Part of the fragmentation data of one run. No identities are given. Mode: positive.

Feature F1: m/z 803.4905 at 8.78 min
strong (>30%): 801.4748 803.4890
medium (5-30%): 157.9005 194.1561 201.0334 243.0858 249.9549 269.1613 301.0878 313.2065 313.2716 369.1547 373.1001 383.1315 387.1209 396.1747 398.2453 399.1969 455.1823 493.2818 522.2953 563.2798 609.3624 643.4556 673.3621 674.3539 677.3987 691.3926 706.4142 713.3986 714.3898 717.4170 718.4215 719.4365 757.4496 800.4710

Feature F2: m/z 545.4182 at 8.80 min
strong (>30%): 545.4163
weak (<5%): 146.0420 183.1027 193.0953 194.0451 197.0733 205.1482 209.1500 221.0409 253.0607 260.9770 265.1282 267.2064 277.2149 279.1403 292.0827 295.1555 313.2921 352.0758 369.1698 375.3601 377.3563 405.2182 418.2341 418.3073 421.2189 442.2966 442.7823 468.3578 481.2948 485.2808 497.3109 514.6633 542.3848 543.3896 543.5814

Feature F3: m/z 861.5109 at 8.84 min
strong (>30%): 861.5077
medium (5-30%): 211.1438 221.0943 270.1525 313.2795 373.1027 495.4443 497.3081 513.2919 543.2950 544.2933 545.3046 559.2837 560.2921 561.2865 571.2381 580.2275 623.3879 625.3469 679.4096 699.3593 719.4181 737.3805 746.4355 750.5232 849.1913 858.5281 858.5670
weak (<5%): 142.9415 201.1174 308.1662 401.1280 429.2057 456.2380 752.6731 793.4934

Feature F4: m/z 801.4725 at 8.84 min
strong (>30%): 491.2647 713.3860 716.3980 801.4701
medium (5-30%): 99.0473 148.0743 163.0387 171.0668 185.1066 203.1066 224.2037 229.0576 239.2352 249.1342 265.1057 277.2151 314.2795 329.1734 371.1344 373.1053 401.2459 441.3179 445.2444 493.2535 497.3006 498.3132 521.2426 539.2516 587.4616 592.3137 619.4661 641.4368 675.3817 715.4014 798.2267 799.4349

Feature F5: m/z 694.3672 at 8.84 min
strong (>30%): 694.3658
medium (5-30%): 119.0845 167.1482 185.1605 207.1401 217.1582 219.1543 222.1047 249.1563 264.1021 277.1786 293.1349 311.2594 312.1238 331.2303 339.2924 346.1890 355.2763 363.1375 388.2873 423.2640 441.2058 474.2257 482.2162 498.3059 545.3477 552.2611 562.4622 584.8085 590.3132 595.3058 596.3004 646.8997 651.4587 691.4779 692.4545

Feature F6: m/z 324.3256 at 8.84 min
strong (>30%): 324.3249
medium (5-30%): 111.1167 116.1125 121.1042 139.1149 157.1411 163.1454 167.1405 170.1491 171.1657 184.1752 189.1908 212.2036 226.2139 247.2436 265.2418 269.2732 277.1786 284.2961 285.2997 294.2708 294.2946 295.2875 299.1906 300.0795 322.2221
weak (<5%): 198.1825

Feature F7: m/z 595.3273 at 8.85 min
strong (>30%): 595.3265
medium (5-30%): 97.0764 125.1345 144.0859 164.0441 169.9622 173.0849 192.1038 207.0312 227.1158 256.1669 265.1640 265.1899 279.1970 281.1425 285.2387 287.1546 296.2072 301.1872 311.3086 331.1615 413.2225 421.2419 437.3464 448.2564 479.2462 480.2578 486.8915 507.2792 522.2946 523.2971 543.8602 553.8151 566.2921 567.2924 593.3954

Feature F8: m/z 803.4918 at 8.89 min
strong (>30%): 633.3244 801.4796 803.4860
medium (5-30%): 174.0492 185.0452 226.9700 231.1138 301.0871 313.2747 315.1061 329.1678 333.2057 334.2184 369.1533 373.1104 471.2661 491.2603 492.2589 497.3065 507.2101 551.2912 563.2790 577.3010 591.3199 592.3154 634.3251 634.3817 673.3986 674.3667 685.5146 715.4045 716.3989 748.5513 771.9783 783.4648 800.5118

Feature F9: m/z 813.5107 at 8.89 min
strong (>30%): 813.5135
medium (5-30%): 131.0928 317.2076 519.2928 520.3015 617.3779 809.5078 811.4343
weak (<5%): 93.0711 100.1139 151.1149 161.1335 163.1023 182.1777 229.1663 278.2203 287.1042 301.0769 309.2439 313.2645 322.2010 380.3048 394.2363 396.2107 437.2344 438.2755 448.2652 465.2580 486.3255 496.1848 503.3037 522.2867 536.2961 632.8488 653.4658 795.5586

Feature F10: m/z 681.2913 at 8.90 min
strong (>30%): 681.2939
medium (5-30%): 110.0180 155.0723 250.0621 253.1054 301.2139 327.2218 329.1041 339.2696 356.2076 382.2286 397.3287 409.2074 443.8599 461.2297 473.2774 487.2473 515.4500 517.2238 517.2862 518.2258 523.3289 535.2682 550.7285 552.2709 563.2640 564.2874 580.2635 589.2427 590.2491 601.4634 606.2405 663.2784 664.2835 665.2714 679.2682

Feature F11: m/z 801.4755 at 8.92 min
strong (>30%): 633.3223 801.4738
medium (5-30%): 135.1225 232.0220 301.0872 313.2750 315.1054 373.1064 373.1806 383.1249 397.3242 399.2307 407.3122 453.1770 481.2055 496.3038 497.3098 519.2926 521.3038 535.2644 551.2957 591.3170 621.3297 632.3469 634.3243 635.3157 635.3519 661.3483 713.3798 721.4849 746.4659 757.4601 758.4570 784.4797 798.4510 798.5238

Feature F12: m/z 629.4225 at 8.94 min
strong (>30%): 629.4239
medium (5-30%): 109.1053 121.0975 149.0979 170.1125 185.1281 189.1276 189.1686 215.1009 221.1888 247.1369 257.0624 275.1983 297.1899 313.2073 317.2535 325.1544 327.2249 335.2469 349.2402 380.2381 384.1875 386.3205 389.1737 397.3239 410.4633 469.2926 489.7541 493.1427 582.3845 609.4363 610.4397 611.4023 613.4711 626.4467 627.4498

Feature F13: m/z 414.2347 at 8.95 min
strong (>30%): 406.2411 414.2338
medium (5-30%): 129.0723 173.1004 177.1274 211.0683 213.0798 215.1768 217.0406 239.0995 265.1313 266.2603 272.1349 275.1239 291.1309 301.2097 316.1732 317.1792 319.1601 331.1539 333.1693 334.1887 335.1838 349.1822 360.2111 362.2182 367.1989 373.2073 376.2395 386.7275 397.7256 402.7217 406.7374 407.7621 412.0657 412.2475

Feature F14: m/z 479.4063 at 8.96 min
strong (>30%): 479.4055
medium (5-30%): 116.0546 120.0944 125.0606 144.9784 172.1174 173.0247 198.1506 199.0650 222.1402 259.2020 263.1422 266.1534 270.1001 279.1969 292.2257 304.2275 321.9292 324.2151 326.0993 326.6711 331.2138 333.1783 333.2364 349.1616 356.2373 374.2043 379.2139 379.2960 389.2644 413.2225 414.2386 423.7432 450.2306 461.2436 477.3196

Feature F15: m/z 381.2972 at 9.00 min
strong (>30%): 381.2986
medium (5-30%): 105.0651 109.1044 122.0963 150.0987 160.9034 177.1616 198.1394 204.1376 215.0370 216.0627 237.1189 243.0089 246.1245 257.7334 260.1194 260.1579 264.1700 280.2922 293.2815 295.1941 303.1559 313.2074 335.6971 341.2152 351.2736 360.2418 363.2816 363.3310 365.3330 366.7420 367.2262 370.8010 371.1460 378.2865 379.2782

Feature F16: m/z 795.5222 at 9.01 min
strong (>30%): 511.2910 795.5176
medium (5-30%): 235.2045 245.1607 323.2180 397.3245 495.2963 512.2917 513.2925 541.2966 792.4726 792.5373
weak (<5%): 137.1383 189.1727 243.0816 243.1796 261.2152 275.0555 279.1272 310.2421 337.2342 354.1894 409.2270 423.3420 424.3746 436.2110 446.5348 497.3015 511.4026 570.4299 591.1938 613.4672 760.4636 792.4341 793.4635 793.5061

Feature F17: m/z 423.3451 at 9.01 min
strong (>30%): 423.3431
medium (5-30%): 159.1209 170.0609 184.1656 195.0656 197.0456 241.0736 247.0917 248.1020 253.0736 267.0928 273.0967 275.1380 277.7689 286.1891 289.1007 294.1719 294.2845 295.1859 305.1310 317.1873 321.6687 354.1669 354.1968 355.1864 357.2111 360.1739 367.6803 369.2008 374.1929 374.7026 404.2977 414.2348 416.7786 421.2865 421.3296

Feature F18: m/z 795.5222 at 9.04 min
strong (>30%): 511.2854 795.5190
medium (5-30%): 137.0636 163.9929 187.0722 209.0837 234.1886 235.2009 269.2109 291.6916 293.2104 305.1445 308.1034 313.2709 332.2813 342.3076 397.1971 397.3315 468.3749 495.2886 497.3063 511.9170 512.2942 513.2937 526.2917 529.7905 533.8249 585.4531 588.8049 685.4489 737.4933 773.5040 791.4841 792.6183 793.4479 793.5051

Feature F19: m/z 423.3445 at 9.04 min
strong (>30%): 423.3431
medium (5-30%): 109.1012 119.0887 129.0181 141.8630 163.0538 165.1291 175.0016 200.9705 211.0626 231.1648 249.0619 252.2223 283.1281 309.2188 314.2192 315.1655 318.1973 323.2659 331.2300 335.1792 351.2322 354.1864 354.6848 367.1419 374.2064 374.6932 376.1740 379.2143 385.2144 395.7150 408.3814 414.2258 414.7327 419.2522 421.3176

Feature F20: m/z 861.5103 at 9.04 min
strong (>30%): 861.5078
medium (5-30%): 147.1118 181.1258 196.1021 339.1920 349.6897 497.2927 520.2137 543.2903 544.2960 558.2496 559.2867 560.2852 666.3959 697.3969 705.4142 731.9528 795.5158 857.5376 858.5541 859.4888
weak (<5%): 101.0179 107.8739 117.0709 281.1156 341.2049 362.2767 397.2447 417.3308 442.2211 465.3286 521.8083 590.2831 752.4595 791.5148 819.4755

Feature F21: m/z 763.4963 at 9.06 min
strong (>30%): 763.4944
medium (5-30%): 469.2723 470.2686 535.2902 761.4846
weak (<5%): 119.0887 137.1288 151.1073 173.1346 175.1122 259.2756 261.0798 283.2319 285.2401 311.2557 314.1276 315.2362 317.2111 321.1938 325.2266 349.1725 366.3072 374.4274 446.7320 463.3660 482.2558 504.3349 523.5876 536.2969 559.3742 596.3488 606.4590 674.4360 697.4600 759.6177 760.5533

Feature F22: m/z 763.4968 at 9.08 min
strong (>30%): 763.4966
medium (5-30%): 317.2075 469.2761 535.2882
weak (<5%): 91.0373 98.0281 101.0261 131.0905 162.1443 187.0942 187.1487 193.1452 211.2079 243.0838 285.2398 313.2709 319.2317 333.2640 429.1523 447.2964 455.3257 467.3767 470.2804 471.2794 536.2841 537.2957 540.3339 584.4352 601.4452 603.4495 750.5317 755.7672 760.0026 760.4900 761.4844 761.7814

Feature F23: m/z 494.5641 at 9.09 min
strong (>30%): 494.5643
medium (5-30%): 491.2889
weak (<5%): 213.8770 226.9570 240.9130 241.1818 242.2908 244.2889 251.2563 255.1931 263.7982 266.7903 268.1705 271.2168 273.0094 278.2467 288.9247 290.9310 340.1462 359.2415 372.3395 382.3023 390.2234 416.2749 419.3831 423.3584 429.3750 433.3351 438.2419 439.3676 440.3528 455.2493 464.8415 473.7536 488.7600 491.3320

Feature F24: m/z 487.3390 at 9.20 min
strong (>30%): 485.3790 487.3338
medium (5-30%): 105.0707 169.0810 173.0770 205.0911 228.1757 254.1003 262.0197 277.0724 279.2001 286.2546 289.1376 290.9273 297.2141 313.2709 331.2228 350.3152 353.3130 359.2147 391.3351 419.1707 438.2331 447.3211 465.2186 479.0965 484.3735 485.2719 485.7763

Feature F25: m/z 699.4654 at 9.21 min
strong (>30%): 697.2897 699.4661
medium (5-30%): 125.0632 193.1949 199.1519 217.1170 226.9468 265.1120 285.2418 326.2430 339.2925 417.3309 463.2075 466.5504 519.4097 520.4003 522.4861 522.7773 533.2504 540.4999 542.2318 550.2794 578.2494 579.2618 587.2075 598.2749 605.2395 607.2783 669.4059 679.2736 695.3776 695.5232 696.3792 696.4837 697.4280 697.4634

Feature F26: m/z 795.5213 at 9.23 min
strong (>30%): 495.2924 509.2723 793.5070 795.5205
medium (5-30%): 129.0576 140.0203 149.1396 155.0896 179.1441 189.1225 201.0358 201.0866 243.0909 311.0772 315.1060 323.2179 331.1945 335.2709 387.0886 399.1002 419.3712 496.2940 510.2693 519.4161 538.3190 543.3132 596.2816 621.3308 634.8984 722.4329 724.4886 769.9945 791.4478 792.4384 792.5068 793.8011

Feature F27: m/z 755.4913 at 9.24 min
strong (>30%): 711.3789 755.4926
medium (5-30%): 97.9629 158.0983 201.0301 285.2465 304.2140 309.2440 311.2627 333.2441 369.2699 376.0744 470.3205 473.3053 508.4160 573.5052 577.4520 579.4578 593.3352 593.4816 594.4774 629.8683 655.1578 681.4238 682.4233 692.4924 693.8915 695.3511 699.4864 710.3790 712.3778 713.3829 713.9468 727.4703 752.5164 752.9678

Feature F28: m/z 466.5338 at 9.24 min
strong (>30%): 466.5325
medium (5-30%): 183.1919 209.1014 239.1493 267.1125 268.2881 269.1168 284.0369 362.3721 415.2119 426.9907 442.8333 464.2841 464.3656
weak (<5%): 98.9820 109.0993 135.1181 145.0649 149.1347 183.1084 200.1422 227.1701 231.1350 250.1881 271.2203 307.3533 314.1422 317.1692 319.1786 322.3082 366.2660 384.1299 400.7440 405.3792 420.4397 456.3544

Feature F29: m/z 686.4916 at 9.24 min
strong (>30%): 686.4939
medium (5-30%): 105.0688 140.0415 143.0035 161.1359 162.0442 191.0764 191.1755 206.1361 245.1858 261.1543 262.2458 264.2673 278.2104 286.2517 299.2391 312.2226 327.1850 331.2307 347.2679 349.1695 390.2276 404.7383 435.2724 439.7226 452.2352 477.7560 505.4942 554.8700 556.3713 575.4850 623.2821 638.3937 655.9476 683.9607 684.4482

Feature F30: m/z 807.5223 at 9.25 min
strong (>30%): 805.5037 807.5189
medium (5-30%): 237.2191 321.2057 333.2074 453.2053 494.5733 495.2930 497.3065 533.2665 549.2767 569.2918 637.3912 677.3987 709.4100 710.4150 737.4396 803.4900 804.4981
weak (<5%): 179.1094 257.3151 263.1683 301.0858 311.2605 313.2690 331.1967 335.2125 339.2622 496.3015 567.3176 597.3323 645.4564 653.3801 718.4240 787.4904 805.6111

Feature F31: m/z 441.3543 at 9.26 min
strong (>30%): 441.3536
medium (5-30%): 180.0990 226.9570 273.9574 300.7109 338.2109 349.1730 357.1855 371.1922 375.2217 389.2252 438.2337 438.4036 438.7534 439.3441 439.3987
weak (<5%): 95.0826 147.1458 201.1175 293.1078 303.0139 314.2374 322.7477 328.2416 329.6856 331.2088 339.1743 344.7169 356.1573 359.1360 391.1716 396.3018 397.2691 430.2348 431.2454 432.2876

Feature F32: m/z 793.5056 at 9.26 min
strong (>30%): 495.2909 509.2705 793.5029
medium (5-30%): 125.0945 169.0916 185.0418 229.0668 237.2263 247.2031 277.2716 311.2618 311.7127 313.2761 317.1123 321.2049 322.2080 326.2434 335.2640 351.1843 367.0967 411.2387 419.1550 456.2521 493.4045 496.2921 510.2802 511.2752 609.4592 633.1512 662.7138 686.3986 783.4677 790.5132 791.0569 791.5090 791.6751

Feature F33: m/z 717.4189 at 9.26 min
strong (>30%): 597.4648 717.4167
medium (5-30%): 94.0742 132.9934 166.9631 175.1467 190.9993 230.0589 243.0878 244.1583 252.1911 261.2603 265.2323 282.2785 285.2386 316.0393 326.2398 335.2198 351.1470 355.2315 363.6954 463.2466 475.2972 535.2626 535.4641 557.3997 559.4320 577.5157 589.3226 598.4684 663.4006 670.4783 670.5453 686.3702 701.4127 713.9305

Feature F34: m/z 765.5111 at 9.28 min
strong (>30%): 763.4946 765.5075
medium (5-30%): 229.1409 275.1986 311.2616 313.2698 314.2693 333.2419 469.2765 470.2787 495.2938 511.2873 513.2852 535.2808 585.4434 604.4636 651.4410 761.4612 762.4876
weak (<5%): 185.0470 269.1778 309.1700 309.2408 312.2596 315.0975 413.2209 497.2933 507.4040 508.4084 512.2958 536.2981 586.4644 601.4463 603.4571 653.3789 749.5267

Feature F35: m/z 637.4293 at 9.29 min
strong (>30%): 637.4283
medium (5-30%): 109.0273 110.0304 123.1154 143.0938 145.1031 149.1310 165.1420 170.1906 179.1039 233.1574 244.2016 259.0098 259.0322 269.1425 298.2514 299.1768 303.2407 327.1769 345.2426 363.2489 370.2109 383.2141 410.2742 419.2750 437.3005 493.3790 523.3693 568.2402 581.4171 602.4154 619.4139 620.4147 622.5312 635.3388 635.4411

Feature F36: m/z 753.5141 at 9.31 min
strong (>30%): 653.3930 709.3769 710.3808 711.3800 712.3787 751.4940 753.5159
medium (5-30%): 97.1038 109.0306 127.1216 139.1129 165.0525 187.1675 195.1347 219.2110 243.0873 309.2470 311.2592 315.0949 333.2356 335.2572 371.2493 436.2896 469.4741 471.3433 495.3643 556.6944 587.4638 588.4683 605.4008 654.3871 659.5025 695.3311 710.9175 731.5142 750.5018

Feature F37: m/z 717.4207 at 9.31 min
strong (>30%): 597.4712 717.4182
medium (5-30%): 89.0279 135.1248 149.0592 154.0971 220.1394 223.1796 229.1487 241.0518 245.1075 255.0753 257.1935 286.0627 297.1997 309.1945 311.2557 325.1942 357.1807 384.2737 391.2459 394.2357 411.1615 438.2457 448.2183 539.4203 568.3539 597.3650 598.4738 599.4634 632.9180 683.4548 684.4437 698.5486 713.4531 715.5472

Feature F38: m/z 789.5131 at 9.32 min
strong (>30%): 311.2579 787.5052 789.5099
medium (5-30%): 137.0124 141.0937 145.1030 161.1331 211.0714 213.1294 217.0760 219.0275 229.0605 259.2115 271.1248 285.0995 296.1411 312.2690 313.2679 314.2745 379.1951 391.2381 431.4350 495.2946 509.2758 511.2853 512.3541 535.2776 573.2613 585.4244 609.4496 610.4854 710.4347 743.1419 753.5084 785.5024 786.4807

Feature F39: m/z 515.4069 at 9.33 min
strong (>30%): 515.4055
medium (5-30%): 513.4356
weak (<5%): 133.1011 140.0577 229.1960 235.0697 237.2167 242.9682 246.8586 249.1624 251.1235 261.0958 263.1355 277.1717 283.2520 285.2149 286.2343 291.2192 311.2606 312.2607 314.2651 351.2135 383.8171 393.2758 396.6736 402.0192 402.2108 428.3810 442.3215 482.2644 492.9970 494.3948 500.4314 505.2247 512.3629 513.3893

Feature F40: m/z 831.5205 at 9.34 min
strong (>30%): 743.4362 831.5194
medium (5-30%): 223.1468 233.9907 241.0733 301.0902 313.2730 363.1409 367.1952 369.1467 427.2571 470.2043 497.3125 513.2868 514.2974 519.2941 520.3226 535.2902 591.3079 647.3850 648.3892 702.3861 702.4221 744.4351 760.4570 761.4490 761.4888 762.4856 764.2708 765.4405 765.5078 766.4781 766.4987 783.4645 813.4927 829.5015

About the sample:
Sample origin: Cyanobacteria
Acquired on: maXis
Preparation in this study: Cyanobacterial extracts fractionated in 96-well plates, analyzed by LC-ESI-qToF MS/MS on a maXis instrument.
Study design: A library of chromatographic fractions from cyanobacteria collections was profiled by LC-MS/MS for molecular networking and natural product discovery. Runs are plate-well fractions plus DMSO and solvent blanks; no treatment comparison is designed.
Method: LC-ESI-qToF MS/MS, maXis
Title: Cyanobacteria
